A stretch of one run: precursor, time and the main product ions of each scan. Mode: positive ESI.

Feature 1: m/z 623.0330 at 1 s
287.948 5
289.944 6
291.937 4
329.954 4
331.953 12
351.961 9
353.952 6
373.967 4
393.970 20
395.969 4
413.978 14
415.970 16
455.986 18
457.981 7
475.996 25
477.990 38
478.980 5
540.007 97
541.008 12
558.018 32
559.026 6
623.034 100

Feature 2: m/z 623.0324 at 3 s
247.932 4
289.945 9
290.921 4
291.936 5
309.948 4
311.946 4
331.953 12
351.956 9
353.954 5
393.970 25
413.976 11
415.973 16
416.958 4
455.987 19
457.982 6
475.995 22
477.988 37
478.985 5
540.005 100
541.007 13
558.018 36
623.029 91

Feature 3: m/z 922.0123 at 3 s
209.023 3
301.142 4
341.945 3
616.898 4
789.981 8
922.018 100

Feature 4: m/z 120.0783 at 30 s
96.035 3
102.043 6
103.010 6
103.053 100
104.055 11
117.049 3
118.056 4
120.077 19

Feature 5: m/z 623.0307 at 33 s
125.991 4
289.943 8
290.929 4
329.962 4
331.951 12
333.947 5
351.960 11
373.963 5
393.968 22
395.963 6
413.976 15
415.971 11
455.987 21
457.979 5
475.992 23
477.989 39
478.989 6
540.006 100
541.010 13
558.018 33
559.022 5
623.032 89

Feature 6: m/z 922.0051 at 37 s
302.032 4
474.071 4
520.191 4
540.011 4
622.012 4
629.692 8
670.080 4
707.947 4
922.017 100

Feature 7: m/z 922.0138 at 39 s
127.046 4
130.081 4
166.049 5
201.077 4
204.060 4
216.030 4
241.115 5
270.120 4
314.326 4
470.268 4
707.897 4
789.997 9
922.023 100

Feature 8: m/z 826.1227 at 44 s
144.047 3
146.062 5
186.095 3
188.025 4
188.044 10
188.069 53
189.072 9
203.040 3
205.073 5
205.096 16
246.967 3
477.999 3
540.013 5
621.917 8
622.030 100
622.964 4
623.032 19
624.036 6

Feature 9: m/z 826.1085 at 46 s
118.051 3
187.990 3
188.068 69
189.077 10
205.099 10
206.100 5
412.047 3
471.171 3
539.925 6
540.015 5
621.819 3
622.035 100
622.872 4
623.006 10
623.047 11

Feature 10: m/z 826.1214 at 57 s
146.060 6
188.068 59
189.071 10
205.094 12
206.101 4
227.079 2
539.997 3
558.008 3
621.923 12
622.031 100
623.033 16
624.004 3

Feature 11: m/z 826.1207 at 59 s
146.063 3
159.087 3
188.068 63
189.045 2
189.066 6
205.097 14
206.096 3
539.998 3
621.822 3
622.031 100
622.875 2
622.952 3
623.039 11
623.985 2
624.032 3

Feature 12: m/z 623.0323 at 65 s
269.934 5
289.944 9
290.925 5
291.938 5
329.958 5
331.951 13
333.949 5
351.957 8
353.957 6
393.969 23
395.965 5
413.976 12
415.971 17
455.987 25
457.986 8
475.994 27
477.990 42
478.981 5
540.006 100
541.007 11
558.014 35
623.033 85

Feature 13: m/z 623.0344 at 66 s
287.949 8
289.943 7
290.927 5
309.952 5
331.951 12
333.951 5
351.961 7
353.953 5
373.961 5
393.970 24
413.974 15
415.971 15
455.987 22
457.978 7
475.994 24
477.988 43
478.989 7
540.006 100
541.009 12
558.015 36
559.024 6
623.031 89

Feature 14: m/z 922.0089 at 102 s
297.106 3
303.076 3
708.567 3
719.645 3
789.974 5
922.018 100

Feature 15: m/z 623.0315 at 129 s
125.988 6
289.942 7
290.925 6
291.937 6
331.954 16
349.965 5
351.960 9
353.954 5
373.965 5
393.971 25
395.966 5
413.976 17
415.968 13
455.989 20
457.979 6
475.993 25
477.987 39
539.889 6
540.006 100
541.010 10
558.019 36
623.033 88

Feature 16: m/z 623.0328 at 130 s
269.937 5
287.946 6
289.938 9
290.929 4
291.936 4
329.961 5
331.952 12
351.959 10
353.950 5
393.969 25
395.968 5
413.974 15
415.970 15
455.986 20
457.984 6
475.993 23
477.987 43
478.985 5
540.006 100
541.013 13
558.013 38
623.032 91

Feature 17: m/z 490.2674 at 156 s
110.068 16
157.098 21
166.052 9
169.138 9
171.073 9
183.150 10
197.103 15
198.120 9
214.113 19
224.099 16
226.121 9
229.106 11
229.155 100
230.158 12
242.119 9
301.063 9
316.167 14
382.203 12
399.215 9
465.246 9
470.251 13
482.293 14

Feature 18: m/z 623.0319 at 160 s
245.937 6
289.949 7
292.925 5
309.952 5
329.956 5
331.952 12
333.943 5
351.959 8
373.967 4
393.970 25
413.979 14
414.963 4
415.970 16
455.989 22
457.984 8
475.995 20
477.986 41
478.992 5
540.006 98
541.007 11
558.016 38
623.033 100

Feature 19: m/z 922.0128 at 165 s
286.088 3
300.145 3
301.072 22
327.161 4
388.182 3
419.201 3
537.099 3
544.128 3
576.896 3
864.167 3
922.019 100

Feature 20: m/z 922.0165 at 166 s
248.092 5
301.077 16
302.085 4
303.063 3
680.205 3
706.186 3
738.062 3
758.815 3
789.995 6
861.207 3
922.013 100

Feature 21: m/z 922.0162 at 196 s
590.085 4
625.195 5
719.365 4
790.030 4
922.016 100

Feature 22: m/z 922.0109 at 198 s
921.810 7
921.897 12
922.013 100

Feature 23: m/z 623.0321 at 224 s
204.975 5
287.948 6
289.938 9
291.930 5
329.955 6
331.951 17
351.959 10
353.957 6
373.961 5
393.970 22
395.965 5
413.977 18
415.973 12
455.984 23
457.981 7
475.990 24
477.991 45
478.984 6
540.004 100
541.007 10
558.021 32
623.032 96

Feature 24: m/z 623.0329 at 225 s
125.989 5
287.946 6
289.940 7
290.928 5
291.939 6
329.956 6
331.952 14
333.949 6
351.956 11
352.942 5
353.952 5
393.968 29
413.978 21
415.975 17
455.984 25
457.982 7
475.992 24
477.988 43
540.004 100
541.006 10
558.016 31
623.033 89

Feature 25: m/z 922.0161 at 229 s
301.140 7
304.156 5
565.907 5
643.974 5
786.198 4
922.016 100

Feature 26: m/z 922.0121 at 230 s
494.094 4
529.006 3
789.933 7
922.014 100

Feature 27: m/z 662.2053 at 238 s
197.131 4
247.120 5
280.065 4
501.941 4
533.191 4
542.095 4
542.162 12
542.251 100
543.248 16
544.244 13
545.245 6
546.244 4
622.027 5
656.172 4

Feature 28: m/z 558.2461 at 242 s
159.100 5
169.016 4
171.113 7
176.924 5
199.153 8
210.040 5
268.218 5
337.234 5
429.033 6
458.071 4
558.241 100

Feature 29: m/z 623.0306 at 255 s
125.989 6
269.937 6
289.944 9
290.928 6
292.921 5
329.952 5
331.953 16
333.946 6
349.967 5
351.956 11
393.967 22
413.978 18
415.971 19
455.985 21
457.980 5
475.993 25
477.992 46
540.006 100
541.012 13
558.014 37
559.022 5
623.031 85

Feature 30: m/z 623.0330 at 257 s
269.937 5
289.944 8
290.924 4
329.957 5
331.952 12
333.951 4
351.960 8
353.957 4
373.960 5
393.972 21
395.965 4
413.976 14
415.971 12
455.985 16
457.980 5
475.993 20
477.988 33
478.986 7
540.006 100
541.007 11
558.018 31
623.031 93

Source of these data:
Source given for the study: animalia
Instrument: maXis
Preparation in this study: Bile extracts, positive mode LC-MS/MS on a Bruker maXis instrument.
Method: positive mode LC-MS/MS, maXis
Material: bile
Data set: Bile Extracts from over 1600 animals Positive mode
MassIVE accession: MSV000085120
